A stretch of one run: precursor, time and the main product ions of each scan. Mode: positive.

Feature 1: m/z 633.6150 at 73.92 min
165.023 61
247.207 73
265.171 97
293.268 78
321.286 125
359.356 288
363.361 73
373.338 71
377.395 521
391.413 148
573.454 146
615.551 474
616.610 106
633.609 999

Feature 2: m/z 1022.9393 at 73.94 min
611.720 52
639.654 79
653.614 49
673.841 83
675.740 598
676.822 118
677.806 82
721.768 74
723.808 49
938.029 100
1005.345 209
1006.008 999

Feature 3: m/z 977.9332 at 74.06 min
577.627 484
578.637 719
591.660 317
592.649 552
606.691 225
664.752 211
676.779 410
677.812 436
678.784 999
690.783 311
695.738 409
703.797 346
704.792 885
960.997 213

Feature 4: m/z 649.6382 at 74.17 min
155.164 86
169.199 90
239.278 101
297.262 111
366.433 84
373.393 226
374.434 558
375.436 420
391.439 428
392.443 999
393.434 624
593.431 117
631.594 298
632.639 102

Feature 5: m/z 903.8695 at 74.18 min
551.595 104
604.643 76
619.685 108
621.719 53
647.714 999
675.731 55

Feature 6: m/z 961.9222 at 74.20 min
577.621 390
578.644 382
604.764 124
605.752 166
660.865 300
661.806 373
662.773 974
674.788 331
687.828 230
688.872 761
690.853 125
927.077 196
943.894 460
944.934 999

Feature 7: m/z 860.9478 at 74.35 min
184.066 185
185.142 41
575.615 57
589.727 53
603.869 44
800.285 62
801.003 49
802.849 42
824.901 42
842.815 320
843.858 999

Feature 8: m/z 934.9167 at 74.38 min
577.603 128
578.636 219
605.678 122
606.651 164
633.701 172
634.757 278
635.794 225
636.710 519
648.791 119
661.671 391
662.740 999
664.806 90
918.009 270
918.985 491

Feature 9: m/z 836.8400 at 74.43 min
135.115 48
146.983 54
184.073 999
516.988 41
537.488 84
563.503 145
565.522 77
586.518 42
653.601 79
672.373 40
800.021 51

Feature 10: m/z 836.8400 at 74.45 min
339.374 313
367.448 544
395.408 294
423.481 324
451.485 369
479.542 606
493.591 166
507.575 999
521.592 216
535.660 500
537.587 250
563.652 443
565.652 146
818.841 153

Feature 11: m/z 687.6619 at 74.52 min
265.298 135
349.338 275
387.431 199
431.262 95
432.202 121
613.555 122
627.648 258
629.521 147
643.598 99
645.853 90
651.562 153
669.668 999
670.607 509
671.687 139

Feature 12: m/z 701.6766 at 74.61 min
219.188 72
247.265 77
261.244 71
275.289 77
307.321 100
317.305 74
351.417 78
363.358 108
373.392 528
391.414 999
401.464 478
419.444 692
683.701 268
684.650 72

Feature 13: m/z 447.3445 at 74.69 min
85.064 271
99.027 219
141.050 826
148.925 86
289.065 999
307.169 381
429.372 63

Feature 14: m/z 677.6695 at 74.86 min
393.427 67
531.566 76
601.562 58
603.558 86
617.473 212
618.570 122
619.453 98
621.508 111
633.491 58
641.705 85
659.650 643
660.643 284
661.592 161
677.660 999

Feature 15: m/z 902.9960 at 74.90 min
590.761 72
601.659 71
603.635 999
605.700 50
646.816 43
843.774 62
884.423 59
885.276 359
886.043 492

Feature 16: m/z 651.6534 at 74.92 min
309.317 78
356.407 395
357.432 382
367.429 91
533.576 105
577.451 133
591.598 331
592.596 80
593.528 141
595.585 107
615.753 122
633.570 999
634.549 321
635.566 565

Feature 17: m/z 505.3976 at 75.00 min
417.431 82
443.515 64
444.792 64
445.453 161
446.517 94
447.468 82
459.358 53
461.456 64
469.519 84
486.815 97
487.493 999
488.429 322
497.087 171

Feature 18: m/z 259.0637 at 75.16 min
123.059 106
175.149 173
185.053 144
189.178 185
198.111 123
199.000 376
203.172 125
213.144 131
215.115 115
216.153 170
217.083 539
240.141 107
241.127 999
242.115 335

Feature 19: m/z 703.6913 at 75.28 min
183.971 999
335.251 247
340.361 135
364.268 452
365.326 571
373.421 229
375.418 158
391.384 276
401.468 211
419.435 260
643.533 284
645.461 135
685.556 894
686.509 315

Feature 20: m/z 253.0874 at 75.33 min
123.122 63
125.147 40
138.090 115
151.093 43
169.010 125
177.181 41
178.200 87
179.172 44
193.061 562
195.081 304
196.205 300
211.023 979
235.167 999
236.234 170

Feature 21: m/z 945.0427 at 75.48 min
645.737 54
659.721 44
782.661 189
783.730 58
859.761 48
884.805 84
885.831 105
886.671 48
901.898 50
908.991 45
909.948 63
926.714 333
927.930 999
928.741 48

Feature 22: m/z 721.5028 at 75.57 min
184.042 409
273.322 117
533.574 122
597.557 207
633.616 120
660.582 116
661.631 446
662.723 114
663.521 221
677.822 111
685.481 167
702.845 236
703.722 999
704.673 341

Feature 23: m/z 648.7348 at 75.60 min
631.661 999

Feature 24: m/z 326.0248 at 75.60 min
222.994 83
223.978 157
224.979 765
266.006 385
266.989 999

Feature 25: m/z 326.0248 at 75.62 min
181.129 59
233.279 87
238.192 64
263.265 81
265.283 217
266.044 999
267.038 356
268.048 74
284.195 99
289.329 71
290.288 75
307.250 428
308.261 740
309.205 300

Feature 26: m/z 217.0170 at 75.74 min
58.978 66
115.050 46
155.015 239
156.093 55
157.039 999
157.992 110
173.124 293
175.030 98
199.152 304

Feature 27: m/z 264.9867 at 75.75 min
221.992 154
222.976 999
223.978 283
224.979 49
247.242 71
264.986 384

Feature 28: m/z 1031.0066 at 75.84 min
647.859 80
675.750 57
731.890 77
757.900 113
945.965 94
957.090 83
971.082 137
972.954 65
995.397 123
1013.066 352
1014.049 360
1022.517 93
1023.128 60
1031.015 999

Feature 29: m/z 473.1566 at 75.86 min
95.085 41
103.075 115
116.968 119
195.036 996
237.083 556
361.156 437
417.219 999

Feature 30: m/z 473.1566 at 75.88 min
195.024 77
237.008 999
413.059 80
415.180 69
417.253 581
437.447 41
454.416 100
455.527 329
456.421 58

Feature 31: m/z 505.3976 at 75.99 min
399.429 40
431.225 41
445.277 194
446.191 44
447.230 125
448.372 57
459.537 52
469.412 67
487.332 999
488.330 287
496.855 251
497.570 51

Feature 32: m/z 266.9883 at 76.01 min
122.962 179
137.073 53
155.053 58
169.006 344
203.027 127
206.199 75
207.083 225
209.058 217
221.147 88
225.142 118
231.153 152
248.185 288
249.159 999
250.152 177

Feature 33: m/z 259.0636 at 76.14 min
157.017 100
163.151 95
199.108 232
203.164 181
211.194 93
213.062 112
214.169 78
215.126 159
216.145 92
217.122 569
223.133 85
240.237 132
241.144 999
242.175 425

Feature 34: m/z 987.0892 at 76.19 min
603.669 72
631.771 87
687.843 343
782.819 122
902.192 102
924.618 148
927.078 339
928.138 69
943.130 81
951.129 108
953.445 73
968.999 729
970.028 999
970.763 71

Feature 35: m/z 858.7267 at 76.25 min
183.941 999
622.790 50
773.819 60
798.689 57
799.625 96
800.840 83
840.702 265
841.733 88

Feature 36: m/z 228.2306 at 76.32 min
114.080 113
128.082 885
168.099 361
169.110 161
170.101 306
171.101 76
182.199 157
186.140 173
187.006 161
192.229 184
193.200 86
200.126 75
210.112 999
211.212 584

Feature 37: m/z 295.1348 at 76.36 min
123.068 59
177.082 52
179.174 93
207.169 61
221.174 85
235.206 273
237.057 204
249.165 89
253.247 87
259.256 118
267.247 67
276.298 80
277.189 999
278.199 121

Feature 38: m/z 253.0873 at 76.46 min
58.971 74
138.000 95
168.896 56
192.957 542
194.101 44
194.998 225
196.104 235
207.093 42
210.987 999
217.182 73
235.156 757
236.104 123

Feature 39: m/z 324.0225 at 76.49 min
179.015 119
261.140 110
263.110 141
264.035 595
265.010 389
266.035 116
278.241 90
281.241 76
282.153 187
288.198 86
289.269 85
305.190 653
306.185 999
307.151 346

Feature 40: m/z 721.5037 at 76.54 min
184.073 999
185.077 123
356.387 103
357.393 59

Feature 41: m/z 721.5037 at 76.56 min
183.974 605
356.371 871
580.931 175
591.639 293
636.281 239
647.685 175
661.513 870
663.711 476
677.420 173
685.592 201
686.599 191
702.935 427
703.663 999
704.596 772

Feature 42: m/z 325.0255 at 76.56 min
222.994 49
223.978 73
224.979 337
266.006 433
266.989 999

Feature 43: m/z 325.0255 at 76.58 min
182.045 51
263.250 70
265.110 168
265.954 999
267.089 443
268.178 88
281.179 51
283.257 52
284.223 93
290.303 65
291.251 60
307.275 495
308.161 636
309.228 242

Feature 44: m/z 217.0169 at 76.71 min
114.043 47
115.043 116
155.029 216
157.016 999
157.919 114
159.141 48
171.022 62
173.035 321
175.076 173
189.119 48
198.151 59
199.043 462

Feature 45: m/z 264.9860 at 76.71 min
221.992 139
222.977 999
223.978 267
247.242 93
247.972 46
264.986 731

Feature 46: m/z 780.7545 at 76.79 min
392.351 525
420.408 236
507.477 164
509.580 314
597.592 180
639.571 212
720.490 206
721.498 999
722.512 558
737.488 232
745.673 167
762.555 396
763.608 485
780.764 884

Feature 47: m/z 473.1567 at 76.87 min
103.075 114
116.967 62
195.036 805
195.097 51
237.083 609
361.156 227
417.218 999

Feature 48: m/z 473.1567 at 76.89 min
194.968 85
237.004 999
384.956 47
399.320 44
413.202 81
414.341 49
415.271 84
417.249 714
454.315 93
455.317 304
456.271 49

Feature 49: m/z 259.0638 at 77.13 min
156.956 290
189.191 162
197.151 98
199.221 280
200.138 96
201.075 201
203.259 102
213.175 215
215.108 160
217.009 780
231.261 105
240.289 175
241.129 999
242.090 265

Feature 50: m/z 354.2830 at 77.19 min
102.964 999
175.044 530
294.159 60
295.192 43
336.237 203
337.302 262

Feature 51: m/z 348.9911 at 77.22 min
261.083 70
266.869 67
286.255 76
289.177 410
291.199 246
292.264 102
303.292 92
305.316 110
306.210 83
307.225 154
313.299 107
321.302 109
330.108 198
331.229 999

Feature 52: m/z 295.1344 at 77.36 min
123.051 106
179.007 188
181.194 60
207.089 57
217.162 77
221.201 74
235.114 276
237.075 257
253.163 88
259.245 88
267.217 66
276.233 96
277.178 999
278.120 176

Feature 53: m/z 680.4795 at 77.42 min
487.229 81
595.227 283
596.202 80
598.054 87
608.498 87
620.484 177
621.534 203
622.471 264
623.370 129
624.403 368
644.671 188
645.621 134
662.577 999
663.446 483

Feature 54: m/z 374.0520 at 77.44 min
140.991 41
230.899 999
273.976 79
274.979 103
316.005 90
317.009 283

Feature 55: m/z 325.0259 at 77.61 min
181.112 172
193.168 122
237.126 112
251.159 80
264.190 93
265.058 999
266.057 303
267.105 380
279.193 89
283.207 133
289.352 131
306.282 283
307.245 969
308.189 87

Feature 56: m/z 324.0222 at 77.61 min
222.976 415
264.003 401
264.987 999

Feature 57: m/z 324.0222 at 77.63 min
178.964 209
180.012 166
209.159 91
235.155 104
239.012 123
263.070 189
264.076 703
264.960 438
266.007 183
282.137 101
289.226 104
305.270 650
306.219 999
307.271 301

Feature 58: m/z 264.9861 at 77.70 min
221.993 104
222.977 999
223.978 190
247.242 62
264.987 766

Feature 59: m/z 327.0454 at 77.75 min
98.984 154
141.996 50
153.070 113
215.025 55
223.995 477
224.979 999
229.101 65
233.036 180
249.974 169
251.047 81
266.005 108
266.986 861
267.011 170
267.993 73

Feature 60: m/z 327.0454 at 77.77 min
133.090 84
136.998 64
196.994 120
245.083 70
250.900 339
253.116 79
266.120 78
266.987 999
268.008 52
269.017 63
285.222 77
308.199 121
309.163 357
310.283 69

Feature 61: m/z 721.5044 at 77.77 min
167.117 47
184.073 999
185.077 93
338.378 395
339.383 80
400.997 123
566.622 91
567.624 171
632.702 122
633.707 46

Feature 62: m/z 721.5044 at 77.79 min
183.963 397
338.367 296
397.286 154
566.701 547
567.655 596
576.688 147
632.799 271
633.526 203
660.797 197
661.532 540
663.324 230
702.823 239
703.645 999
704.534 329

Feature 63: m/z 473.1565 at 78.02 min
103.075 109
104.992 85
116.968 78
195.036 741
237.083 520
296.943 49
325.159 45
361.157 251
417.218 999

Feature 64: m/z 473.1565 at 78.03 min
195.003 91
237.074 999
388.065 66
399.276 59
413.342 96
414.498 51
415.293 121
417.292 704
429.311 44
454.427 50
455.424 269
456.393 48

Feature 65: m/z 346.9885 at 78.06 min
162.977 145
187.048 267
189.066 136
209.051 141
259.017 140
263.268 182
287.098 597
289.167 427
291.175 158
301.288 165
304.259 147
305.241 208
311.121 211
329.324 999

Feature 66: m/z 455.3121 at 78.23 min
315.244 238
329.252 118
359.040 133
367.285 129
370.091 146
371.136 184
373.166 185
381.307 219
395.169 577
397.342 241
398.180 117
419.260 169
437.360 999
438.365 292

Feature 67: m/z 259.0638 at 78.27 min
156.977 296
199.033 400
200.025 112
201.099 92
203.179 95
214.187 120
215.144 209
216.156 151
217.009 999
223.130 102
231.187 166
240.120 292
241.119 872
242.019 342

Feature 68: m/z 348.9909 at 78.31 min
233.050 61
235.119 77
261.231 82
266.964 194
289.139 355
291.080 348
303.235 88
305.268 160
307.263 106
308.184 62
313.264 138
321.284 85
331.323 999
332.297 208

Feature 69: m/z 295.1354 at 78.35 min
123.084 91
179.001 277
207.191 78
221.042 129
233.244 76
235.110 377
236.290 65
237.120 418
249.221 126
253.200 128
259.159 142
267.188 86
277.173 999
278.198 190

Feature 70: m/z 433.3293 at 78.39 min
98.984 999
104.992 156
109.101 56
149.023 524
179.027 126
186.995 216
208.953 274
210.950 343
238.999 189
320.926 53
322.915 68
366.871 90
368.863 59
415.361 62

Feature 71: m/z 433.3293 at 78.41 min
85.088 250
127.035 549
141.136 502
148.915 201
268.968 320
275.088 748
289.141 574
293.251 291
321.041 514
322.969 303
373.124 436
375.229 325
415.353 999
416.343 473

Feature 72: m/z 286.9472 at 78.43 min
104.992 999
177.067 138

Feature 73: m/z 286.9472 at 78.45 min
104.922 999
177.113 117
205.011 207
211.752 53
213.070 54
227.111 161
229.048 240
240.194 43
244.006 59
245.087 89
268.107 264
269.225 360
270.169 102

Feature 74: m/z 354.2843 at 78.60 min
102.992 999
175.020 600
294.243 47
295.118 49
296.239 48
336.248 222
337.266 295

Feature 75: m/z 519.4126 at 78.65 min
431.340 128
434.122 115
437.226 131
443.304 109
445.252 100
458.769 140
459.492 305
460.319 104
461.262 413
475.468 89
477.202 96
483.420 139
501.388 999
502.341 311

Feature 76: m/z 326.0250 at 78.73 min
223.978 65
224.979 333
266.006 421
266.989 999

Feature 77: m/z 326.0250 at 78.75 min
180.965 85
183.121 77
241.087 51
251.228 48
265.177 131
265.996 999
267.099 320
268.187 77
289.352 43
290.256 52
291.242 57
307.315 350
308.242 411
309.192 129

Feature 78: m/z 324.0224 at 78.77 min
222.976 170
264.003 440
264.987 999

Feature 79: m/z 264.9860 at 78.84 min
221.993 90
222.976 999
223.978 190
247.242 53
264.987 789

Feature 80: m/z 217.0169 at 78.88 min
59.086 185
111.119 51
114.091 69
115.060 104
128.917 140
147.051 65
155.051 525
156.992 999
157.876 121
173.105 417
175.102 106
176.007 65
199.148 494
200.142 62

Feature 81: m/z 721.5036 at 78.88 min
125.000 81
134.043 41
169.043 45
184.073 999
185.077 94
276.142 44
310.995 41
316.902 91
369.698 45
400.993 67

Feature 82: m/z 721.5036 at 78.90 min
184.055 290
533.536 155
591.475 126
615.232 123
633.574 141
636.264 195
639.239 120
661.373 755
662.289 227
663.434 640
685.578 142
702.633 352
703.667 999
704.752 451

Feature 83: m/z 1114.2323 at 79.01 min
931.072 266
967.946 179
974.835 201
1029.130 326
1030.021 200
1031.981 289
1039.972 196
1053.814 579
1070.091 233
1078.171 334
1079.157 221
1084.302 200
1096.011 999
1097.166 957

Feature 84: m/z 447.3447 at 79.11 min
85.049 311
99.072 241
141.052 999
148.955 100
289.170 970
307.201 432
429.379 77

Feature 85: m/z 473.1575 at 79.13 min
103.075 65
104.992 114
107.966 48
116.968 67
195.036 809
237.083 475
296.941 49
361.156 292
417.219 999

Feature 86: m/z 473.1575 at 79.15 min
194.978 53
236.993 999
385.291 42
388.198 64
389.227 48
391.163 45
399.319 51
413.304 147
415.159 100
417.217 731
437.203 74
454.512 63
455.330 264
456.312 132

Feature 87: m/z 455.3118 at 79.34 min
315.133 383
325.279 170
329.221 242
359.149 190
367.287 198
371.083 322
373.133 375
381.204 229
395.288 698
397.192 248
413.274 183
419.388 136
437.381 999
438.367 268

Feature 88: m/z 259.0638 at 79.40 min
135.124 100
156.885 295
159.153 107
177.063 107
199.130 326
203.185 89
213.182 118
215.111 85
217.090 999
223.121 97
231.131 130
240.182 118
241.160 927
242.154 109

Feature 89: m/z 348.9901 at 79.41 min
104.992 838
109.101 701
121.102 351
123.080 708
135.117 365
146.035 334
179.027 442
184.985 630
280.868 371
288.983 999
289.139 471
331.184 438
331.260 339
331.283 365

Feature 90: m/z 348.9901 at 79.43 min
123.012 121
195.125 132
231.141 84
261.145 129
267.146 96
275.125 106
289.148 214
291.207 277
303.271 86
305.256 113
307.290 145
330.250 161
331.269 999
332.289 143

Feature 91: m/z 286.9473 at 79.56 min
104.992 999
177.067 99

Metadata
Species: Homo sapiens
MS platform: LTQ Orbitrap Velos
Preparation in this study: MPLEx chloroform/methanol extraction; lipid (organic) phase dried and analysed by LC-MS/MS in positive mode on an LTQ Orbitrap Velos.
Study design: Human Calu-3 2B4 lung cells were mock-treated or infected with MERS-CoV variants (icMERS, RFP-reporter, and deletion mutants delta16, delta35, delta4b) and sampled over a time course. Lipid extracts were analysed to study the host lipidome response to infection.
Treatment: MERS-CoV delta35 mutant infection
Material: Calu-3 2B4 cells
Method: lipidomics, positive mode
Time: 3 hours
Dataset: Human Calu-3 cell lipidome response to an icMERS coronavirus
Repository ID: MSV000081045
